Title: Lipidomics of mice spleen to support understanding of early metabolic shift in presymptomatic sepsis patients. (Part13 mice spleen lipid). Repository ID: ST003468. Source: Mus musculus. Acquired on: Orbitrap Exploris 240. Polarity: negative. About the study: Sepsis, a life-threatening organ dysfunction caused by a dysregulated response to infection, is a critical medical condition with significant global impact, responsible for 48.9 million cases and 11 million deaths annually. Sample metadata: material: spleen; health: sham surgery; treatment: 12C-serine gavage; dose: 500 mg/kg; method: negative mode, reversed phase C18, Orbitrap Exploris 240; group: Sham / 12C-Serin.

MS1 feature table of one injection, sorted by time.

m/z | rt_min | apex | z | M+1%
1252.103 | 13.39 | 2.4e5 | 1 | 83
1236.153 | 13.39 | 1.9e5 | 1 | 105
1241.167 | 13.39 | 1.7e5 | - | -
226.966 | 13.39 | 1.5e5 | - | -
239.950 | 13.39 | 1.4e5 | - | -
1016.197 | 13.40 | 8.6e5 | 1 | 62
1151.188 | 13.40 | 6.2e5 | - | -
1160.055 | 13.40 | 5.0e5 | 1 | 102
1170.085 | 13.40 | 4.1e5 | 1 | 103
954.124 | 13.40 | 2.6e5 | - | -
1150.026 | 13.40 | 2.6e5 | 1 | 84
1158.175 | 13.40 | 2.1e5 | - | -
982.537 | 13.40 | 2.0e5 | - | -
863.549 | 13.40 | 1.9e5 | - | -
1174.194 | 13.40 | 1.4e5 | - | -
935.111 | 13.41 | 7.8e5 | 1 | 86
1153.187 | 13.41 | 7.7e5 | - | -
1162.052 | 13.41 | 7.0e5 | 1 | 74
914.549 | 13.41 | 4.1e5 | - | -
908.532 | 13.41 | 3.9e5 | - | -
1152.023 | 13.41 | 3.2e5 | 1 | 71
955.121 | 13.41 | 3.1e5 | 1 | 60
976.519 | 13.41 | 2.4e5 | 1 | 49
1212.157 | 13.41 | 2.2e5 | - | -
1223.182 | 13.41 | 2.2e5 | 1 | 77
836.533 | 13.41 | 2.0e5 | - | -
341.049 | 13.41 | 2.0e5 | - | -
201.071 | 13.41 | 2.0e5 | - | -
860.599 | 13.41 | 1.8e5 | - | -
1250.105 | 13.41 | 1.6e5 | 1 | 103
1100.160 | 13.41 | 1.5e5 | - | -
1099.198 | 13.41 | 1.4e5 | - | -
1183.201 | 13.41 | 1.4e5 | - | -
1160.161 | 13.41 | 1.1e5 | - | -
227.492 | 13.41 | 1.1e5 | - | -
1179.193 | 13.42 | 6.5e5 | 1 | 82
915.552 | 13.42 | 4.0e5 | - | -
843.660 | 13.42 | 3.3e5 | - | -
1084.149 | 13.42 | 3.0e5 | - | -
248.960 | 13.42 | 2.9e5 | - | -
504.135 | 13.42 | 2.1e5 | - | -
1240.168 | 13.42 | 2.0e5 | - | -
494.106 | 13.42 | 1.9e5 | - | -
231.932 | 13.42 | 1.6e5 | - | -
828.590 | 13.44 | 2.9e5 | 1 | 75
745.138 | 13.44 | 2.0e5 | - | -
618.221 | 13.44 | 1.6e5 | - | -
1020.221 | 13.45 | 6.6e5 | - | -
1022.220 | 13.45 | 4.4e5 | 1 | 50
956.229 | 13.45 | 3.1e5 | - | -
844.662 | 13.45 | 3.0e5 | - | -
743.138 | 13.45 | 2.9e5 | - | -
215.869 | 13.45 | 1.8e5 | - | -
806.602 | 13.45 | 1.6e5 | 1 | 80
1018.197 | 13.45 | 1.2e5 | - | -
219.892 | 13.45 | 1.2e5 | - | -
996.261 | 13.46 | 4.8e5 | 1 | 67
995.260 | 13.46 | 4.7e5 | - | -
229.921 | 13.46 | 1.6e5 | - | -
217.866 | 13.46 | 1.4e5 | - | -
1178.776 | 13.47 | 3.8e5 | 1 | 66
910.654 | 13.47 | 3.6e5 | 1 | 62
692.339 | 13.48 | 9.0e5 | - | -
818.628 | 13.48 | 3.0e5 | - | -
796.586 | 13.48 | 1.5e5 | - | -
1152.761 | 13.48 | 1.5e5 | - | -
1152.188 | 13.49 | 4.8e5 | - | -
310.931 | 13.49 | 3.1e5 | - | -
1182.202 | 13.49 | 2.1e5 | - | -
446.906 | 13.49 | 1.8e5 | - | -
1152.068 | 13.49 | 1.6e5 | - | -
1024.176 | 13.50 | 6.5e5 | - | -
1154.187 | 13.50 | 6.1e5 | - | -
1037.197 | 13.50 | 5.0e5 | 1 | 105
972.190 | 13.50 | 4.1e5 | - | -
1057.089 | 13.50 | 3.3e5 | - | -
1215.134 | 13.50 | 3.0e5 | 1 | 86
1206.098 | 13.50 | 2.8e5 | 1 | 78
1055.092 | 13.50 | 2.3e5 | 1 | 100
1097.206 | 13.50 | 2.1e5 | 1 | 75
1059.088 | 13.50 | 1.5e5 | - | -
1055.162 | 13.50 | 1.3e5 | - | -
378.918 | 13.51 | 2.9e5 | - | -
1156.186 | 13.51 | 2.7e5 | - | -
1214.146 | 13.51 | 2.6e5 | - | -
1125.176 | 13.51 | 1.9e5 | 1 | 107
702.544 | 13.52 | 4.1e5 | 1 | 46
894.659 | 13.52 | 2.9e5 | - | -
316.948 | 13.52 | 1.6e5 | - | -
868.644 | 13.53 | 3.8e5 | 1 | 49
848.578 | 13.53 | 3.1e5 | 1 | 58
1041.198 | 13.53 | 2.2e5 | - | -
1267.226 | 13.53 | 2.0e5 | 1 | 65
368.889 | 13.53 | 1.3e5 | - | -
232.915 | 13.53 | 1.1e5 | - | -
743.139 | 13.55 | 8.8e5 | 1 | 75
1042.121 | 13.55 | 8.8e5 | 1 | 74
593.122 | 13.55 | 7.4e5 | - | -
1040.121 | 13.55 | 7.4e5 | 1 | 97
1032.091 | 13.55 | 6.0e5 | 1 | 67
833.188 | 13.55 | 3.7e5 | 1 | 68
1030.094 | 13.55 | 3.4e5 | 1 | 103
964.210 | 13.55 | 3.4e5 | - | -
595.121 | 13.55 | 3.3e5 | - | -
1050.150 | 13.55 | 2.4e5 | - | -
421.226 | 13.56 | 1.2e5 | - | -
639.127 | 13.56 | 1.1e5 | - | -
1123.141 | 13.57 | 5.2e5 | - | -
796.546 | 13.57 | 3.1e5 | - | -
1114.114 | 13.57 | 2.8e5 | - | -
225.897 | 13.57 | 1.7e5 | - | -
1128.175 | 13.58 | 9.2e5 | 1 | 106
1155.186 | 13.58 | 4.2e5 | - | -
949.164 | 13.58 | 4.1e5 | 1 | 71
872.683 | 13.58 | 4.0e5 | - | -
339.200 | 13.58 | 2.4e5 | - | -
807.102 | 13.59 | 3.6e5 | - | -
923.150 | 13.59 | 2.3e5 | - | -
1072.166 | 13.60 | 5.0e5 | 1 | 55
1061.637 | 13.60 | 5.0e5 | 1 | 64
1071.166 | 13.60 | 3.7e5 | - | -
846.562 | 13.60 | 3.0e5 | - | -
1016.724 | 13.61 | 7.7e5 | - | -
915.632 | 13.61 | 7.1e5 | 1 | 45
874.665 | 13.61 | 6.7e5 | 1 | 59
1055.620 | 13.61 | 5.1e5 | 1 | 74
201.071 | 13.61 | 4.4e5 | - | -
1003.601 | 13.61 | 4.4e5 | - | -
1089.126 | 13.61 | 4.3e5 | - | -
1287.275 | 13.61 | 2.9e5 | - | -
909.636 | 13.61 | 2.8e5 | 1 | 66
797.650 | 13.61 | 2.8e5 | - | -
1221.181 | 13.61 | 2.2e5 | - | -
1071.592 | 13.61 | 1.6e5 | - | -
987.632 | 13.62 | 8.2e5 | 1 | 74
203.074 | 13.62 | 6.2e5 | - | -
877.212 | 13.62 | 4.2e5 | 1 | 56
1123.607 | 13.62 | 2.1e5 | - | -
984.623 | 13.62 | 2.0e5 | - | -
822.599 | 13.63 | 8.6e5 | 1 | 55
1323.189 | 13.63 | 3.2e5 | 1 | 98
227.493 | 13.63 | 3.0e5 | - | -
755.580 | 13.63 | 1.3e5 | - | -
1002.597 | 13.64 | 4.3e5 | - | -
1017.730 | 13.64 | 4.2e5 | - | -
1196.274 | 13.64 | 2.7e5 | - | -
942.648 | 13.64 | 2.5e5 | - | -
593.122 | 13.65 | 9.1e5 | 1 | 50
1020.222 | 13.65 | 8.5e5 | 1 | 86
1253.150 | 13.65 | 6.7e5 | - | -
860.638 | 13.65 | 5.3e5 | 1 | 56
862.184 | 13.65 | 5.2e5 | 1 | 85
861.183 | 13.65 | 5.1e5 | - | -
834.622 | 13.65 | 4.0e5 | 1 | 63
908.228 | 13.65 | 4.0e5 | 1 | 78
821.630 | 13.65 | 3.7e5 | - | -
1258.143 | 13.65 | 3.4e5 | 1 | 47
1326.191 | 13.65 | 3.0e5 | - | -
1314.157 | 13.65 | 2.7e5 | - | -
935.110 | 13.65 | 2.6e5 | 1 | 83
945.202 | 13.65 | 2.3e5 | - | -
1090.125 | 13.65 | 2.3e5 | - | -
983.617 | 13.65 | 2.1e5 | - | -
1099.196 | 13.66 | 7.3e5 | 1 | 78
941.204 | 13.66 | 5.6e5 | - | -
1097.201 | 13.66 | 5.3e5 | 1 | 107
730.574 | 13.66 | 3.2e5 | - | -
1009.131 | 13.66 | 2.7e5 | 1 | 89
1181.189 | 13.66 | 2.4e5 | - | -
969.226 | 13.66 | 2.4e5 | - | -
1074.169 | 13.66 | 1.8e5 | - | -
567.088 | 13.66 | 1.5e5 | - | -
1153.188 | 13.68 | 7.5e5 | - | -
1152.189 | 13.68 | 5.2e5 | - | -
657.512 | 13.68 | 4.7e5 | 1 | 47
1233.201 | 13.68 | 4.5e5 | - | -
729.473 | 13.68 | 3.4e5 | - | -
1156.187 | 13.68 | 2.0e5 | - | -
421.226 | 13.68 | 1.5e5 | - | -
205.988 | 13.68 | 1.3e5 | - | -
1189.230 | 13.68 | 1.2e5 | - | -
1161.227 | 13.69 | 8.6e5 | 1 | 83
1160.238 | 13.69 | 5.5e5 | - | -
1159.239 | 13.69 | 4.7e5 | - | -
728.340 | 13.69 | 4.1e5 | 1 | 38
738.370 | 13.69 | 4.0e5 | - | -
740.367 | 13.69 | 3.2e5 | - | -
221.025 | 13.69 | 3.0e5 | - | -
491.359 | 13.69 | 2.9e5 | 1 | 39
1228.225 | 13.69 | 1.9e5 | - | -
239.949 | 13.69 | 1.6e5 | - | -
1277.097 | 13.70 | 4.4e5 | - | -
1290.175 | 13.70 | 2.4e5 | - | -
1240.170 | 13.70 | 1.4e5 | - | -
607.328 | 13.70 | 1.3e5 | - | -
1305.212 | 13.70 | 1.1e5 | - | -
1278.099 | 13.71 | 6.5e5 | 1 | 96
754.576 | 13.71 | 2.8e5 | - | -
886.653 | 13.71 | 2.4e5 | 1 | 57
1292.172 | 13.71 | 2.0e5 | - | -
221.842 | 13.71 | 1.9e5 | - | -
883.690 | 13.71 | 1.6e5 | 1 | 53
217.866 | 13.71 | 1.2e5 | - | -
780.591 | 13.72 | 7.5e5 | 1 | 55
299.002 | 13.72 | 2.2e5 | - | -
256.955 | 13.72 | 1.7e5 | - | -
751.515 | 13.72 | 1.4e5 | - | -
848.577 | 13.72 | 1.4e5 | 1 | 47
755.490 | 13.72 | 1.2e5 | - | -
683.527 | 13.73 | 3.9e5 | 1 | 38
754.356 | 13.73 | 3.1e5 | 1 | 50
806.605 | 13.73 | 2.1e5 | 1 | 49
1369.152 | 13.73 | 1.8e5 | - | -
215.868 | 13.73 | 1.7e5 | - | -
764.385 | 13.73 | 1.5e5 | 1 | 47
504.135 | 13.73 | 1.2e5 | - | -
758.352 | 13.73 | 1.2e5 | - | -
936.669 | 13.74 | 2.3e5 | 1 | 66
1205.061 | 13.74 | 2.1e5 | 1 | 76
769.623 | 13.74 | 2.1e5 | - | -
806.370 | 13.74 | 1.6e5 | 1 | 42
229.921 | 13.74 | 1.4e5 | - | -
804.372 | 13.74 | 1.3e5 | - | -
1253.064 | 13.74 | 1.2e5 | - | -
229.874 | 13.74 | 1.2e5 | - | -
1076.117 | 13.75 | 4.7e5 | 1 | 74
1065.222 | 13.75 | 4.0e5 | 1 | 92
1074.115 | 13.75 | 3.1e5 | 1 | 86
1084.149 | 13.75 | 3.1e5 | - | -
733.543 | 13.75 | 2.1e5 | - | -
1066.087 | 13.75 | 1.1e5 | 1 | 91
910.652 | 13.76 | 2.0e5 | 1 | 45
1174.200 | 13.76 | 1.1e5 | - | -
1042.121 | 13.77 | 5.1e5 | 1 | 73
1040.122 | 13.77 | 4.6e5 | 1 | 93
1050.150 | 13.77 | 3.4e5 | 1 | 91
977.231 | 13.77 | 3.4e5 | 1 | 79
1180.207 | 13.77 | 3.1e5 | 1 | 66
964.211 | 13.77 | 2.3e5 | - | -
522.083 | 13.77 | 1.6e5 | - | -
225.897 | 13.77 | 1.5e5 | - | -
715.573 | 13.77 | 1.5e5 | - | -
371.901 | 13.77 | 1.3e5 | - | -
1216.132 | 13.77 | 1.2e5 | - | -
1194.099 | 13.77 | 1.1e5 | - | -
1154.192 | 13.79 | 5.9e5 | 1 | 82
1151.187 | 13.79 | 5.1e5 | - | -
521.082 | 13.79 | 2.9e5 | - | -
861.183 | 13.79 | 2.3e5 | 1 | 84
661.109 | 13.79 | 1.9e5 | 1 | 46
781.374 | 13.79 | 1.8e5 | - | -
709.543 | 13.79 | 1.7e5 | - | -
1032.091 | 13.79 | 1.6e5 | - | -
523.080 | 13.79 | 1.3e5 | - | -
1191.099 | 13.79 | 1.3e5 | 1 | 97
1030.092 | 13.79 | 1.3e5 | 1 | 102
782.369 | 13.80 | 2.5e5 | 1 | 63
780.372 | 13.80 | 2.2e5 | - | -
877.125 | 13.80 | 1.9e5 | 1 | 70
1392.001 | 13.80 | 1.8e5 | 1 | 75
205.840 | 13.80 | 1.8e5 | - | -
372.901 | 13.80 | 1.4e5 | - | -
1075.188 | 13.80 | 1.4e5 | - | -
1388.003 | 13.80 | 1.3e5 | 1 | 95
362.940 | 13.80 | 1.2e5 | - | -
616.224 | 13.80 | 1.1e5 | - | -
1253.136 | 13.80 | 1.1e5 | - | -
949.163 | 13.81 | 4.7e5 | 1 | 95
207.837 | 13.81 | 1.9e5 | - | -
1076.190 | 13.81 | 1.6e5 | 1 | 95
756.590 | 13.81 | 1.3e5 | 1 | 42
297.869 | 13.81 | 1.1e5 | - | -
912.670 | 13.82 | 1.6e5 | - | -
1176.103 | 13.82 | 1.4e5 | 1 | 86
1323.107 | 13.82 | 1.2e5 | 1 | 112
1174.109 | 13.82 | 1.2e5 | 1 | 89
664.588 | 13.83 | 9.0e5 | 1 | 46
772.586 | 13.83 | 3.7e5 | 1 | 51
654.560 | 13.83 | 3.6e5 | - | -
1039.215 | 13.83 | 3.4e5 | 1 | 99
210.950 | 13.83 | 2.1e5 | - | -
263.889 | 13.83 | 1.4e5 | - | -
655.563 | 13.84 | 6.9e5 | 1 | 46
628.544 | 13.84 | 5.7e5 | 1 | 44
706.560 | 13.84 | 3.3e5 | 1 | 60
1094.220 | 13.85 | 7.0e5 | - | -
1092.222 | 13.85 | 6.7e5 | - | -
1121.237 | 13.85 | 3.6e5 | 1 | 44
1101.253 | 13.85 | 3.1e5 | 1 | 99
461.116 | 13.85 | 2.7e5 | 1 | 35
732.576 | 13.85 | 2.6e5 | 1 | 35
1390.003 | 13.85 | 2.5e5 | 1 | 85
1379.109 | 13.85 | 2.4e5 | 1 | 102
1096.219 | 13.85 | 2.4e5 | - | -
803.104 | 13.85 | 2.1e5 | 1 | 70
939.645 | 13.85 | 2.1e5 | - | -
1074.602 | 13.85 | 2.1e5 | - | -
1011.129 | 13.85 | 1.9e5 | 1 | 58
943.559 | 13.85 | 1.8e5 | 1 | 77
980.614 | 13.85 | 1.7e5 | 1 | 65
933.531 | 13.85 | 1.7e5 | - | -
1398.034 | 13.85 | 1.7e5 | 1 | 108
1102.183 | 13.85 | 1.7e5 | - | -
1009.130 | 13.85 | 1.6e5 | - | -
1114.228 | 13.85 | 1.4e5 | - | -
1052.617 | 13.85 | 1.1e5 | 1 | 62
990.646 | 13.86 | 6.2e5 | 1 | 54
953.589 | 13.86 | 3.6e5 | 1 | 56
1145.090 | 13.86 | 3.5e5 | 1 | 105
912.625 | 13.86 | 2.6e5 | 1 | 71
493.242 | 13.86 | 2.3e5 | 1 | 28
1021.576 | 13.86 | 2.2e5 | 1 | 54
984.630 | 13.86 | 2.1e5 | 1 | 85
1038.235 | 13.86 | 2.0e5 | - | -
867.648 | 13.86 | 2.0e5 | 1 | 55
1058.634 | 13.86 | 2.0e5 | 1 | 50
927.676 | 13.86 | 2.0e5 | 1 | 43
502.138 | 13.86 | 2.0e5 | - | -
1174.228 | 13.86 | 1.6e5 | - | -
938.633 | 13.86 | 1.6e5 | - | -
1006.619 | 13.86 | 1.4e5 | 1 | 95
1193.097 | 13.86 | 1.4e5 | - | -
894.156 | 13.86 | 1.3e5 | 1 | 79
507.121 | 13.86 | 1.2e5 | - | -
1248.218 | 13.87 | 3.1e5 | 1 | 115
1247.219 | 13.87 | 2.3e5 | - | -
798.601 | 13.87 | 1.9e5 | 1 | 62
527.446 | 13.87 | 1.9e5 | - | -
964.632 | 13.87 | 1.9e5 | - | -
1163.218 | 13.87 | 1.6e5 | 1 | 75
1383.873 | 13.87 | 1.5e5 | 1 | 88
1428.119 | 13.87 | 1.4e5 | 1 | 103
219.845 | 13.88 | 3.1e5 | - | -
1263.138 | 13.88 | 3.1e5 | 1 | 119
1269.224 | 13.88 | 1.8e5 | - | -
1191.226 | 13.88 | 1.3e5 | - | -
769.462 | 13.89 | 3.8e5 | - | -
848.614 | 13.89 | 2.3e5 | - | -
833.673 | 13.89 | 2.2e5 | - | -
261.892 | 13.89 | 2.1e5 | - | -
1303.215 | 13.89 | 1.3e5 | - | -
341.049 | 13.89 | 1.2e5 | - | -
737.593 | 13.89 | 1.1e5 | - | -
806.607 | 13.90 | 5.5e5 | 1 | 60
789.520 | 13.90 | 3.2e5 | - | -
822.601 | 13.93 | 2.9e5 | - | -
1388.172 | 13.93 | 2.8e5 | 1 | 86
871.690 | 13.93 | 2.3e5 | - | -
1386.171 | 13.93 | 1.6e5 | - | -
644.850 | 13.93 | 1.1e5 | - | -
664.588 | 13.94 | 8.0e5 | 1 | 39
1346.228 | 13.94 | 7.2e5 | 1 | 120
1273.306 | 13.94 | 7.2e5 | 1 | 115
1038.235 | 13.94 | 6.1e5 | 1 | 93
1037.235 | 13.94 | 4.1e5 | - | -
203.074 | 13.94 | 4.1e5 | - | -
1011.200 | 13.94 | 3.1e5 | 1 | 67
1027.249 | 13.94 | 3.0e5 | - | -
1352.173 | 13.94 | 2.8e5 | 1 | 79
288.937 | 13.94 | 2.7e5 | - | -
227.493 | 13.94 | 2.3e5 | - | -
1365.141 | 13.94 | 2.1e5 | - | -
1260.289 | 13.94 | 1.9e5 | 1 | 119
1364.143 | 13.94 | 1.5e5 | - | -
521.082 | 13.95 | 6.0e5 | - | -
952.234 | 13.95 | 5.3e5 | 1 | 79
378.918 | 13.95 | 5.0e5 | - | -
1103.251 | 13.95 | 4.0e5 | 1 | 69
951.234 | 13.95 | 4.0e5 | - | -
522.083 | 13.95 | 3.7e5 | - | -
1366.140 | 13.95 | 2.9e5 | 1 | 98
1101.256 | 13.95 | 2.9e5 | 1 | 94
1361.292 | 13.95 | 2.6e5 | 1 | 77
201.071 | 13.95 | 2.6e5 | - | -
1026.247 | 13.95 | 2.3e5 | - | -
508.876 | 13.95 | 2.1e5 | - | -
935.113 | 13.95 | 1.8e5 | - | -
1304.215 | 13.95 | 1.7e5 | - | -
1185.192 | 13.95 | 1.5e5 | - | -
1192.229 | 13.95 | 1.4e5 | - | -
300.902 | 13.95 | 1.2e5 | - | -
913.662 | 13.96 | 4.5e5 | 1 | 57
1387.171 | 13.96 | 2.4e5 | - | -
1151.187 | 13.97 | 4.2e5 | 1 | 101
1351.168 | 13.97 | 2.4e5 | - | -
1014.199 | 13.97 | 1.5e5 | - | -
1180.186 | 13.98 | 2.5e5 | - | -
1113.310 | 13.98 | 1.2e5 | - | -
1183.267 | 13.99 | 7.7e5 | 1 | 96
1203.179 | 13.99 | 7.4e5 | - | -
1192.163 | 13.99 | 6.9e5 | 1 | 112
1202.193 | 13.99 | 4.8e5 | - | -
1277.100 | 13.99 | 4.5e5 | 1 | 99
1183.133 | 13.99 | 2.0e5 | - | -
1282.100 | 13.99 | 1.8e5 | 1 | 53
1214.219 | 13.99 | 1.5e5 | - | -
1380.219 | 13.99 | 1.2e5 | - | -
1184.133 | 14.00 | 3.7e5 | 1 | 75
1182.124 | 14.00 | 1.7e5 | - | -
808.620 | 14.00 | 1.6e5 | - | -
